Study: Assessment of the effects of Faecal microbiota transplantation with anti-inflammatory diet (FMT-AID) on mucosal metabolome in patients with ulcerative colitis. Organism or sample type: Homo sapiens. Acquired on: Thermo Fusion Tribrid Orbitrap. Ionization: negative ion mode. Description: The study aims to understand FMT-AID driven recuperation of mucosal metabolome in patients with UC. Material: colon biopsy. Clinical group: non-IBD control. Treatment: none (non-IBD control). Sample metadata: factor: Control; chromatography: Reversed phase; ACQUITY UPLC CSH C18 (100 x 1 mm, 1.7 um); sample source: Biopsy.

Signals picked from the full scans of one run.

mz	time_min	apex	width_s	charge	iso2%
193.9322	0.29	7.7e3	16	-	-
219.8455	0.29	6.9e3	18	-	-
482.8117	0.29	6.1e3	12	-	-
167.0713	0.29	5.9e3	11	-	-
418.0968	0.29	5.3e3	11	-	-
153.0556	0.29	5.0e3	14	-	-
99.9256	0.32	4.8e4	21	-	-
184.9159	0.32	4.2e4	21	-	-
307.8907	0.32	3.9e4	21	-	-
309.8566	0.32	3.9e4	21	-	-
91.0051	0.32	3.7e4	25	-	-
371.9011	0.32	3.5e4	21	-	-
356.8308	0.32	3.4e4	16	-	-
329.8386	0.32	1.7e4	18	-	-
218.8538	0.32	1.7e4	16	-	-
377.8441	0.32	1.5e4	18	-	-
116.9141	0.32	1.1e4	16	-	-
209.9355	0.32	1.1e4	21	-	-
536.8230	0.32	9.8e3	18	-	-
241.9000	0.32	9.2e3	12	-	-
116.9313	0.32	9.2e3	12	-	-
416.8469	0.32	8.8e3	16	-	-
427.8584	0.32	6.6e3	19	-	-
399.0102	0.32	6.1e3	16	-	-
392.8697	0.32	6.1e3	16	-	-
319.8897	0.32	5.5e3	16	-	-
174.8872	0.32	5.2e3	12	-	-
211.9081	0.32	4.8e3	14	-	-
118.9267	0.35	5.0e4	23	-	-
90.9939	0.35	3.3e4	19	-	-
102.9334	0.35	2.8e4	12	-	-
375.8781	0.35	2.1e4	19	-	-
145.9235	0.35	2.0e4	18	-	-
262.9119	0.35	1.7e4	25	-	-
350.8586	0.35	1.0e4	12	-	-
492.8058	0.35	9.5e3	14	-	-
247.9237	0.35	9.3e3	18	-	-
297.9009	0.35	9.2e3	21	-	-
152.9253	0.35	8.1e3	18	-	-
182.9000	0.35	7.4e3	18	-	-
136.8944	0.35	7.4e3	11	-	-
235.9191	0.35	6.4e3	12	-	-
235.9329	0.35	6.1e3	11	-	-
241.8826	0.38	6.8e4	21	-	-
261.8511	0.38	5.9e4	18	-	-
291.8651	0.38	2.7e4	19	-	-
101.9336	0.38	2.6e4	19	-	-
291.8838	0.38	2.4e4	21	-	-
154.9751	0.38	1.8e4	12	-	-
240.9029	0.38	1.3e4	21	-	-
257.8567	0.38	1.2e4	21	-	-
205.9327	0.38	1.1e4	21	-	-
194.9058	0.38	1.0e4	18	-	-
98.9390	0.38	9.3e3	16	-	-
385.8675	0.38	8.8e3	19	-	-
278.8533	0.38	8.0e3	14	-	-
185.9161	0.38	7.5e3	7	-	-
392.8464	0.38	7.5e3	11	-	-
259.9097	0.38	7.3e3	14	-	-
439.8887	0.38	7.2e3	11	-	-
90.9965	0.38	6.9e3	12	-	-
406.8131	0.38	6.3e3	9	-	-
220.8492	0.38	5.7e3	14	-	-
320.8644	0.38	5.7e3	7	-	-
286.8413	0.38	5.2e3	12	-	-
352.8538	0.41	6.6e4	18	-	-
260.9165	0.41	5.1e4	21	-	-
353.8962	0.41	4.2e4	23	-	-
275.9188	0.41	3.3e4	23	-	-
311.8336	0.41	2.2e4	16	-	-
208.9346	0.41	2.2e4	23	-	-
420.8413	0.41	2.1e4	16	-	-
208.9317	0.41	1.6e4	21	-	-
311.8520	0.41	1.4e4	18	-	-
113.9261	0.41	1.3e4	19	-	-
136.8921	0.41	1.3e4	19	-	-
437.8486	0.41	1.2e4	21	-	-
390.8746	0.41	1.1e4	19	-	-
324.8589	0.41	9.8e3	14	-	-
266.8729	0.41	8.7e3	16	-	-
343.9063	0.41	8.4e3	18	-	-
488.8289	0.41	7.9e3	11	-	-
256.8465	0.41	7.4e3	9	-	-
224.9215	0.41	7.3e3	18	-	-
358.8103	0.41	7.1e3	12	-	-
236.8780	0.41	6.4e3	16	-	-
378.7788	0.41	6.0e3	7	-	-
134.8945	0.44	3.9e4	18	-	-
159.9390	0.44	3.3e4	16	-	-
116.9208	0.44	2.4e4	18	-	-
161.9356	0.44	1.5e4	12	-	-
116.9308	0.44	1.5e4	9	-	-
143.9353	0.44	1.4e4	21	-	-
89.0259	0.44	1.4e4	27	-	-
89.0336	0.44	1.3e4	28	-	-
142.9289	0.44	9.8e3	16	-	-
116.9422	0.44	9.4e3	18	-	-
165.0403	0.44	8.8e3	9	-	-
385.8738	0.44	7.3e3	11	-	-
121.9044	0.44	5.7e3	16	-	-
246.8866	0.47	4.0e4	21	-	-
365.8840	0.47	3.9e4	25	-	-
91.0131	0.47	3.3e4	21	-	-
215.8685	0.47	2.3e4	21	-	-
130.9440	0.47	1.9e4	19	-	-
337.8886	0.47	1.2e4	23	-	-
217.8656	0.47	1.1e4	21	-	-
304.9142	0.49	8.8e4	5	-	-
132.9810	0.49	5.8e4	5	-	-
264.9270	0.49	4.4e4	9	-	-
137.8989	0.49	6.3e3	7	-	-
206.9727	0.52	8.3e4	7	-	-
470.9043	0.52	7.9e4	5	-	-
440.8860	0.52	2.8e4	9	-	-
157.0117	0.58	8.9e4	7	-	-
91.0057	0.58	2.2e4	14	-	-
397.1146	0.67	8.8e4	7	-	-
339.0634	0.67	7.4e4	7	-	-
91.0050	0.67	3.5e4	34	-	-
423.0931	0.70	9.0e4	11	-	-
299.1034	0.70	8.2e4	5	-	-
175.0724	0.70	7.7e4	9	-	-
230.0513	0.70	7.3e4	7	-	-
124.0223	0.70	7.3e4	7	-	-
124.0097	0.70	7.1e4	7	-	-
119.0349	0.70	6.5e4	12	-	-
203.9461	0.70	6.1e4	7	-	-
71.0136	0.70	5.7e4	7	-	-
113.0243	0.70	5.4e4	12	-	-
143.0349	0.70	4.1e4	9	-	-
279.0339	0.73	8.4e4	7	-	-
161.9356	0.73	8.2e4	9	-	-
139.0010	0.73	8.0e4	7	-	-
159.0106	0.73	7.5e4	12	-	-
275.0546	0.73	7.3e4	7	-	-
282.9990	0.73	7.3e4	5	-	-
216.0199	0.73	7.2e4	7	-	-
106.9709	0.73	6.9e4	7	-	-
304.0340	0.73	6.2e4	18	-	-
121.9695	0.73	5.9e4	7	-	-
190.9984	0.73	4.8e4	9	-	-
187.0193	0.76	8.3e4	7	-	-
228.0280	0.76	8.2e4	7	-	-
161.0259	0.76	7.7e4	11	-	-
387.0925	0.76	5.7e4	7	-	-
99.0086	0.79	7.1e4	21	-	-
364.9854	0.79	6.4e4	7	-	-
85.0294	0.79	6.2e4	14	-	-
266.0884	0.79	6.0e4	7	-	-
585.0779	0.79	5.9e4	5	-	-
302.0649	0.79	4.4e4	7	-	-
266.0049	0.79	4.3e4	11	-	-
96.9799	0.79	4.2e4	12	-	-
221.8518	0.79	3.6e4	9	-	-
219.9466	0.79	2.9e4	7	-	-
202.9324	0.79	2.8e4	7	-	-
103.0036	0.79	2.7e4	12	-	-
280.9878	0.79	2.5e4	9	-	-
98.9737	0.82	8.7e4	19	-	-
398.8865	0.82	8.4e4	5	-	-
314.9934	0.82	7.4e4	7	-	-
296.9828	0.82	6.6e4	7	-	-
253.0502	0.82	6.6e4	19	-	-
258.0387	0.82	5.7e4	12	-	-
200.0411	0.82	5.3e4	51	-	-
199.7994	0.82	4.8e4	7	-	-
537.0634	0.82	4.5e4	9	-	-
158.8467	0.82	4.2e4	7	-	-
176.8366	0.82	4.1e4	9	-	-
197.7783	0.82	3.8e4	9	-	-
298.9985	0.82	3.2e4	7	-	-
83.0137	0.82	2.6e4	12	-	-
184.0017	0.82	2.3e4	12	-	-
258.0753	0.85	8.4e4	16	-	-
274.1048	0.85	8.1e4	7	-	-
289.0699	0.85	8.0e4	5	-	-
211.8056	0.85	6.6e4	7	-	-
197.8139	0.85	5.8e4	9	-	-
202.9962	0.85	5.5e4	5	-	-
365.0492	0.85	5.1e4	12	-	-
197.7767	0.85	4.9e4	9	-	-
369.1041	0.85	4.5e4	7	-	-
149.0455	0.85	4.4e4	9	-	-
195.7813	0.85	4.1e4	11	-	-
372.0816	0.85	3.3e4	7	-	-
319.0437	0.85	3.3e4	19	-	-
194.9414	0.85	3.2e4	11	-	-
231.0278	0.85	2.8e4	16	-	-
194.9516	0.85	2.5e4	11	-	-
387.0101	0.88	7.2e4	14	-	-
401.0576	0.88	7.2e4	12	-	-
161.0626	0.88	6.7e4	28	-	-
419.0683	0.88	6.3e4	9	-	-
504.0530	0.88	6.2e4	11	-	-
383.0470	0.88	4.2e4	9	-	-
361.0181	0.88	3.9e4	9	-	-
451.0499	0.88	3.2e4	11	-	-
154.9751	0.88	3.2e4	89	-	-
261.0730	0.88	3.1e4	11	-	-
568.1292	0.88	3.0e4	11	-	-
